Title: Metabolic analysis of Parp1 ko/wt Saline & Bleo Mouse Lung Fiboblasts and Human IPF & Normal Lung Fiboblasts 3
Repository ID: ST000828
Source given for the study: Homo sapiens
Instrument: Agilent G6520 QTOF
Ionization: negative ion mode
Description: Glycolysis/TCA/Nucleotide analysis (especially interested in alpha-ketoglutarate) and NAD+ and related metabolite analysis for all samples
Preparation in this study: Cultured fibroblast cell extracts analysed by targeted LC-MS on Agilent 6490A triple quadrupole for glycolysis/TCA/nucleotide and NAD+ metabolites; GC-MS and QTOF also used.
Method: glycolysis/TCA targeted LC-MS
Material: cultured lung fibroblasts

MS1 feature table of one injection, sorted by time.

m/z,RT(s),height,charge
223.018,408,6.2e2,-
269.246,409,8.5e2,-
884.000,409,6.3e2,-
271.159,409,4.9e2,-
417.069,410,7.0e2,-
150.935,410,6.3e2,-
276.045,410,6.0e2,-
469.947,410,5.3e2,-
279.228,410,5.1e2,-
194.907,410,5.0e2,-
994.028,412,5.9e2,-
314.905,412,4.6e2,-
1006.985,412,4.6e2,-
223.023,413,8.3e2,-
316.060,413,5.8e2,-
293.176,413,5.8e2,-
171.100,414,6.7e2,-
194.904,415,6.0e2,-
257.924,415,5.9e2,-
269.241,416,7.5e2,-
299.006,417,8.6e2,-
984.993,417,5.5e2,-
116.072,417,5.1e2,-
365.028,418,5.9e2,-
250.040,418,5.8e2,-
113.021,418,5.1e2,-
274.052,419,9.0e2,-
345.088,419,6.6e2,-
142.021,419,5.7e2,-
195.024,420,5.4e2,-
316.062,421,6.0e2,-
249.974,421,5.8e2,-
999.011,421,7.0e2,-
199.169,422,8.0e2,-
332.914,422,7.6e2,-
339.021,422,4.6e2,-
235.179,423,9.8e2,-
262.062,424,7.1e2,-
187.096,424,6.8e2,-
286.105,425,5.5e2,-
259.920,425,4.9e2,-
177.042,426,7.9e2,-
92.927,426,7.3e2,-
709.940,427,5.8e2,-
1007.994,428,9.1e2,-
417.076,428,7.0e2,-
796.024,428,6.3e2,-
1006.977,428,4.7e2,-
253.216,429,1.1e3,-
271.154,429,5.5e2,-
276.930,429,5.0e2,-
997.280,430,4.9e2,-
882.018,432,4.7e2,-
347.008,433,9.8e2,-
1005.013,433,5.6e2,-
858.981,433,4.9e2,-
856.974,435,9.8e2,-
305.019,435,9.6e2,-
274.048,435,9.0e2,-
211.062,435,7.0e2,-
242.176,435,6.2e2,-
129.091,435,6.1e2,-
299.000,436,8.1e2,-
417.071,437,8.0e2,-
982.323,437,5.5e2,-
171.100,438,7.1e2,-
268.157,439,4.9e2,-
262.059,440,7.5e2,-
250.037,440,5.5e2,-
211.066,440,4.6e2,-
867.001,441,6.0e2,-
345.011,441,4.7e2,-
279.233,442,6.6e2,-
183.007,442,5.7e2,-
1006.967,442,5.0e2,-
1080.009,442,4.7e2,-
174.991,443,9.0e2,-
299.004,443,7.9e2,-
884.003,443,7.4e2,-
276.932,443,4.9e2,-
305.022,444,8.9e2,-
249.976,444,5.9e2,-
387.016,444,5.5e2,-
325.013,444,4.9e2,-
194.905,446,8.1e2,-
293.178,446,6.9e2,-
271.157,446,6.3e2,-
332.914,446,6.0e2,-
380.984,447,7.4e2,-
138.018,447,5.5e2,-
94.924,447,4.9e2,-
469.361,448,8.5e2,-
999.018,448,8.1e2,-
242.175,448,6.5e2,-
130.086,449,7.6e2,-
305.250,449,7.1e2,-
994.037,449,5.6e2,-
185.151,449,5.6e2,-
299.000,450,9.3e2,-
347.005,450,6.8e2,-
